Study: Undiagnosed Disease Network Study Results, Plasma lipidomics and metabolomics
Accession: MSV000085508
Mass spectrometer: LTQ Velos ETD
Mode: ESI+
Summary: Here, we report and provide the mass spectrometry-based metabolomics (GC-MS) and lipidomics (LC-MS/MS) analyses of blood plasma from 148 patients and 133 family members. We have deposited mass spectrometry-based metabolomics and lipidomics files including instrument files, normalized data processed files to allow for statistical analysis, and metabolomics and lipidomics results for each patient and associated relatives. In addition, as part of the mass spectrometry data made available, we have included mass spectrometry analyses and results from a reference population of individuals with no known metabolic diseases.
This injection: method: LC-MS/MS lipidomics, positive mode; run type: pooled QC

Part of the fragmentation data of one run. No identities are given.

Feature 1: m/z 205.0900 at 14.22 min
205.0862(100);
146.8499(9);
172.8273(9);
121.1013(8);
173.9564(7)

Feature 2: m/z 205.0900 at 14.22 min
149.0751(100);
187.1752(20);
105.0588(10);
163.0988(9);
178.1387(7);
145.0060(5);
175.1542(3)

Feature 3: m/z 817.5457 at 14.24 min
219.0473(100);
744.2492(97);
688.2828(43);
576.1282(30);
632.1268(24);
526.1102(23);
203.0787(8);
687.4927(7);
742.7142(4);
800.5528(4);
470.1533(4)

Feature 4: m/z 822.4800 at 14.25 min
766.2486(100);
604.1869(56);
763.4505(48);
804.4773(26);
548.2365(7);
386.0704(5);
762.3199(5);
737.2643(5);
766.9523(4);
639.4989(4)

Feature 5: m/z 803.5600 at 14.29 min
219.1347(100);
220.1345(74);
786.5214(25);
221.0838(22);
785.8260(16);
730.4482(8);
203.1238(7);
729.6243(5);
204.1300(5);
784.9221(4);
561.2785(3)

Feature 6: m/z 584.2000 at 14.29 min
237.0794(100);
239.0760(55);
238.0798(30);
311.0977(6);
313.0957(5)

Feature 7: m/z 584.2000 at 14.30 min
535.0048(100);
237.0335(18);
239.0300(14);
238.0229(6);
373.1456(4)

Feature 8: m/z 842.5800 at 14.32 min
757.3744(100);
621.7385(93);
758.2026(75);
787.5572(53);
706.1399(50);
825.4946(46);
783.5355(40);
631.3033(39);
720.8987(37);
805.6590(36);
383.1906(30);
558.5951(30);
784.8651(29);
707.5366(28);
703.5511(25);
823.8341(24);
349.3696(21);
722.9463(21);
782.6405(20);
521.3948(20);
779.2242(20);
724.8018(16);
614.5975(16);
407.2098(15);
554.2897(15);
738.8876(15);
753.5305(14);
379.7607(13)

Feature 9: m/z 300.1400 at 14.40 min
283.1548(100);
282.3146(86);
240.1035(28);
212.2307(21);
159.1308(15);
245.1854(13);
152.1188(12);
115.0562(9);
238.9526(9);
215.1557(8);
205.2287(8);
141.0559(8);
219.9929(7);
123.1102(7);
254.1910(7);
199.0151(7);
155.0868(6);
227.2538(6);
211.1458(6);
105.9996(6);
144.0932(5);
241.2983(5);
90.0749(4);
175.0904(4);
280.1881(4);
97.1299(3)

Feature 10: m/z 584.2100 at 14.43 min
237.0795(100);
239.0759(57);
238.0800(32);
313.0946(7);
311.0964(4)

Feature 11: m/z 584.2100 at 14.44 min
535.0467(100);
237.0493(17);
239.1768(12);
238.0397(5);
373.0556(5);
533.5011(3)

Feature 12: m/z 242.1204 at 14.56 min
224.1933(100);
182.1048(72);
225.2449(42);
141.9836(34);
199.8420(23);
183.1127(13);
186.1779(12);
184.1118(11);
98.0571(9);
164.0357(7);
160.1165(7);
179.0785(6);
135.9326(5);
114.1072(5);
153.9436(5);
157.0059(4);
212.0471(4);
206.0260(4);
174.0533(4);
159.1695(4);
200.7601(4);
149.1165(3)
